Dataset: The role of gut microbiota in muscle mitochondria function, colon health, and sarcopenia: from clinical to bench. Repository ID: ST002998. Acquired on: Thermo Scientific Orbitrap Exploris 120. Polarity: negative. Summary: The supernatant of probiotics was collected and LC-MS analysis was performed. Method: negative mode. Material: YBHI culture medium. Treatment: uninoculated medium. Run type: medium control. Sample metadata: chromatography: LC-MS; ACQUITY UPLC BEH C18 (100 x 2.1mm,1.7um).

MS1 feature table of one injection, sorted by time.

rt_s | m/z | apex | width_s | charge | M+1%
221 | 426.7 | 2.2e5 | 4 | - | -
221 | 75.3 | 2.2e5 | 3 | - | -
221 | 580.3 | 2.1e5 | 7 | - | -
221 | 174.0 | 1.9e5 | 3 | - | -
221 | 662.3 | 1.5e5 | 6 | - | -
222 | 421.2 | 3.1e6 | 10 | - | -
222 | 656.3 | 3.0e6 | 3 | 1 | 33
222 | 259.1 | 3.0e6 | 5 | - | -
222 | 569.3 | 2.8e6 | 3 | 1 | 32
222 | 307.1 | 1.7e6 | 3 | - | -
222 | 419.7 | 1.3e6 | 3 | - | -
222 | 280.1 | 1.2e6 | 3 | - | -
222 | 840.4 | 9.2e5 | 3 | 1 | 38
222 | 248.0 | 7.7e5 | 5 | - | -
222 | 545.2 | 7.2e5 | 3 | - | -
222 | 420.2 | 6.5e5 | 4 | - | -
222 | 688.3 | 6.0e5 | 5 | 1 | 38
222 | 203.1 | 5.5e5 | 5 | - | -
222 | 385.2 | 5.4e5 | 6 | - | -
222 | 255.2 | 5.3e5 | 3 | - | -
222 | 515.2 | 4.5e5 | 4 | - | -
222 | 373.7 | 4.3e5 | 3 | - | -
222 | 492.2 | 3.9e5 | 5 | - | -
222 | 283.3 | 3.2e5 | 9 | - | -
222 | 535.2 | 3.1e5 | 6 | - | -
222 | 591.3 | 2.9e5 | 6 | - | -
222 | 137.0 | 2.8e5 | 5 | - | -
222 | 868.4 | 2.6e5 | 2 | - | -
222 | 250.1 | 2.5e5 | 3 | - | -
222 | 409.2 | 2.5e5 | 3 | - | -
222 | 208.1 | 2.2e5 | 4 | - | -
222 | 600.3 | 2.2e5 | 5 | - | -
222 | 736.3 | 2.0e5 | 3 | - | -
222 | 93.0 | 1.7e5 | 4 | - | -
222 | 218.1 | 3.0e6 | 3 | 1 | 12
222 | 595.3 | 2.2e6 | 3 | 1 | 30
222 | 355.2 | 1.5e6 | 3 | - | -
222 | 853.4 | 1.3e6 | 3 | 1 | 42
222 | 230.1 | 1.2e6 | 3 | - | -
222 | 297.1 | 1.0e6 | 3 | 1 | 28
222 | 413.2 | 7.8e5 | 5 | - | -
222 | 288.1 | 7.2e5 | 3 | - | -
222 | 543.2 | 6.9e5 | 3 | - | -
222 | 396.2 | 6.4e5 | 6 | 1 | 24
222 | 514.2 | 5.5e5 | 4 | - | -
222 | 252.1 | 5.4e5 | 3 | - | -
222 | 440.7 | 5.0e5 | 3 | - | -
222 | 297.6 | 2.6e5 | 3 | - | -
222 | 745.4 | 2.2e5 | 3 | - | -
222 | 836.5 | 1.4e5 | 5 | - | -
223 | 811.4 | 2.9e6 | 4 | 1 | 39
223 | 405.7 | 1.7e6 | 3 | - | -
223 | 427.2 | 1.4e6 | 3 | - | -
223 | 316.5 | 9.7e5 | 3 | - | -
223 | 495.7 | 5.3e5 | 3 | - | -
223 | 634.1 | 4.1e5 | 3 | - | -
223 | 122.1 | 2.9e5 | 3 | - | -
223 | 364.1 | 2.7e5 | 5 | - | -
223 | 831.9 | 2.7e5 | 7 | 1 | 65
223 | 809.4 | 2.6e5 | 7 | - | -
223 | 832.4 | 2.2e5 | 5 | - | -
223 | 441.2 | 1.8e5 | 4 | - | -
224 | 470.2 | 2.7e6 | 5 | - | -
224 | 489.2 | 2.2e6 | 4 | 1 | 27
224 | 235.0 | 9.8e5 | 3 | - | -
224 | 576.2 | 6.8e5 | 3 | - | -
224 | 659.3 | 5.7e5 | 4 | - | -
224 | 648.4 | 4.6e5 | 3 | - | -
224 | 418.7 | 4.0e5 | 3 | - | -
224 | 539.7 | 3.2e5 | 4 | - | -
224 | 204.0 | 2.8e5 | 2 | - | -
224 | 828.4 | 2.6e5 | 3 | 1 | 45
224 | 1080.5 | 2.3e5 | 4 | 1 | 51
224 | 169.0 | 2.2e5 | 3 | - | -
224 | 413.7 | 2.0e5 | 3 | - | -
224 | 670.3 | 1.9e5 | 3 | - | -
224 | 674.8 | 1.7e6 | 3 | 1 | 30
224 | 272.2 | 1.6e6 | 4 | - | -
224 | 523.3 | 1.2e6 | 5 | - | -
224 | 675.3 | 1.2e6 | 3 | - | -
224 | 611.1 | 1.1e6 | 3 | - | -
224 | 566.3 | 5.9e5 | 4 | - | -
224 | 371.2 | 5.1e5 | 4 | - | -
224 | 171.1 | 4.1e5 | 7 | - | -
224 | 510.2 | 3.2e5 | 3 | - | -
224 | 278.1 | 2.9e5 | 4 | - | -
224 | 472.3 | 2.9e5 | 11 | - | -
224 | 923.6 | 2.4e5 | 3 | - | -
224 | 648.9 | 2.4e5 | 3 | - | -
224 | 673.8 | 1.9e5 | 3 | - | -
224 | 590.2 | 1.9e5 | 7 | - | -
224 | 741.4 | 1.8e5 | 3 | - | -
224 | 726.3 | 1.6e5 | 5 | - | -
224 | 482.2 | 1.4e5 | 5 | - | -
225 | 204.1 | 9.0e5 | 2 | - | -
225 | 344.2 | 7.4e5 | 4 | - | -
225 | 443.7 | 6.1e5 | 3 | - | -
225 | 501.3 | 5.9e5 | 3 | - | -
225 | 833.3 | 4.0e5 | 4 | 1 | 55
225 | 583.8 | 3.5e5 | 3 | - | -
225 | 771.4 | 2.5e5 | 3 | - | -
225 | 98.0 | 2.4e5 | 22 | - | -
225 | 721.3 | 2.2e5 | 7 | - | -
225 | 448.2 | 2.2e5 | 8 | - | -
225 | 463.2 | 2.1e5 | 5 | - | -
225 | 673.3 | 1.8e5 | 5 | - | -
225 | 636.3 | 1.4e5 | 5 | - | -
226 | 722.3 | 2.4e6 | 3 | 1 | 35
226 | 360.6 | 1.9e6 | 4 | - | -
226 | 542.2 | 1.4e6 | 3 | - | -
226 | 568.2 | 1.0e6 | 5 | - | -
226 | 361.1 | 7.8e5 | 3 | - | -
226 | 621.3 | 2.7e5 | 3 | - | -
226 | 564.2 | 1.4e5 | 3 | - | -
226 | 99.0 | 3.1e6 | 3 | - | -
226 | 121.0 | 1.7e6 | 3 | - | -
226 | 556.3 | 1.0e6 | 3 | - | -
226 | 588.1 | 1.0e6 | 3 | 1 | 22
226 | 661.2 | 9.1e5 | 3 | - | -
226 | 248.0 | 7.7e5 | 3 | - | -
226 | 419.2 | 6.8e5 | 3 | - | -
226 | 285.1 | 6.7e5 | 3 | - | -
226 | 554.2 | 5.9e5 | 3 | - | -
226 | 202.0 | 5.8e5 | 3 | - | -
226 | 430.2 | 5.0e5 | 9 | - | -
226 | 574.2 | 3.9e5 | 3 | - | -
226 | 768.3 | 2.5e5 | 4 | - | -
227 | 415.1 | 2.3e6 | 3 | - | -
227 | 355.1 | 1.5e6 | 3 | - | -
227 | 337.1 | 9.1e5 | 10 | - | -
227 | 530.2 | 5.9e5 | 3 | - | -
227 | 657.3 | 5.5e5 | 5 | - | -
227 | 517.2 | 5.3e5 | 6 | 1 | 53
227 | 274.6 | 5.0e5 | 4 | - | -
227 | 170.0 | 4.4e5 | 7 | - | -
227 | 786.3 | 4.2e5 | 3 | - | -
227 | 481.1 | 4.1e5 | 2 | - | -
227 | 322.1 | 1.6e5 | 4 | - | -
228 | 626.3 | 2.8e6 | 3 | 1 | 38
228 | 305.0 | 1.8e6 | 3 | - | -
228 | 514.3 | 1.5e6 | 3 | - | -
228 | 519.2 | 1.3e6 | 5 | - | -
228 | 496.2 | 1.1e6 | 6 | - | -
228 | 611.3 | 1.0e6 | 3 | - | -
228 | 476.1 | 8.3e5 | 3 | - | -
228 | 374.1 | 5.8e5 | 3 | - | -
228 | 537.2 | 5.3e5 | 7 | - | -
228 | 446.2 | 5.1e5 | 6 | - | -
228 | 200.1 | 4.9e5 | 4 | - | -
228 | 277.1 | 4.0e5 | 7 | - | -
228 | 698.8 | 3.7e5 | 3 | - | -
228 | 449.2 | 3.7e5 | 2 | - | -
228 | 699.3 | 3.4e5 | 4 | - | -
228 | 256.6 | 3.3e5 | 3 | - | -
228 | 698.3 | 3.2e5 | 3 | - | -
228 | 750.3 | 2.9e5 | 4 | - | -
228 | 493.2 | 2.4e5 | 3 | - | -
228 | 716.3 | 1.9e5 | 3 | - | -
228 | 732.9 | 1.4e5 | 4 | - | -
228 | 941.3 | 1.4e5 | 3 | - | -
228 | 235.0 | 2.0e6 | 3 | - | -
228 | 186.0 | 1.7e6 | 3 | - | -
228 | 639.8 | 1.3e6 | 3 | 1 | 44
228 | 299.1 | 1.3e6 | 3 | - | -
228 | 456.2 | 9.9e5 | 9 | - | -
228 | 423.1 | 9.3e5 | 5 | - | -
228 | 142.1 | 9.1e5 | 4 | - | -
228 | 598.2 | 8.9e5 | 3 | - | -
228 | 367.1 | 7.1e5 | 3 | - | -
228 | 528.2 | 7.0e5 | 3 | - | -
228 | 1017.5 | 6.1e5 | 4 | - | -
228 | 390.1 | 5.3e5 | 7 | - | -
228 | 422.2 | 5.0e5 | 11 | - | -
228 | 400.2 | 4.3e5 | 9 | - | -
228 | 647.1 | 3.9e5 | 3 | - | -
228 | 734.9 | 3.2e5 | 2 | - | -
228 | 380.1 | 2.8e5 | 6 | - | -
228 | 100.0 | 2.7e5 | 3 | - | -
228 | 735.4 | 2.7e5 | 3 | - | -
228 | 674.3 | 2.2e5 | 5 | - | -
228 | 924.0 | 2.2e5 | 3 | - | -
228 | 563.2 | 1.9e5 | 4 | - | -
229 | 358.1 | 2.9e6 | 3 | - | -
229 | 262.1 | 2.3e6 | 5 | - | -
229 | 516.2 | 2.0e6 | 3 | - | -
229 | 129.0 | 1.7e6 | 3 | - | -
229 | 273.1 | 1.1e6 | 4 | - | -
229 | 363.1 | 1.0e6 | 4 | - | -
229 | 640.3 | 9.3e5 | 4 | - | -
229 | 1017.0 | 6.9e5 | 4 | - | -
229 | 572.3 | 6.4e5 | 5 | 1 | 38
229 | 495.7 | 5.1e5 | 3 | - | -
229 | 924.5 | 2.4e5 | 4 | - | -
229 | 992.4 | 2.3e5 | 3 | - | -
229 | 592.2 | 1.8e5 | 3 | - | -
229 | 643.3 | 1.8e5 | 7 | - | -
230 | 284.1 | 2.5e6 | 3 | - | -
230 | 143.0 | 2.2e6 | 6 | - | -
230 | 113.0 | 1.3e6 | 6 | - | -
230 | 540.2 | 1.1e6 | 3 | - | -
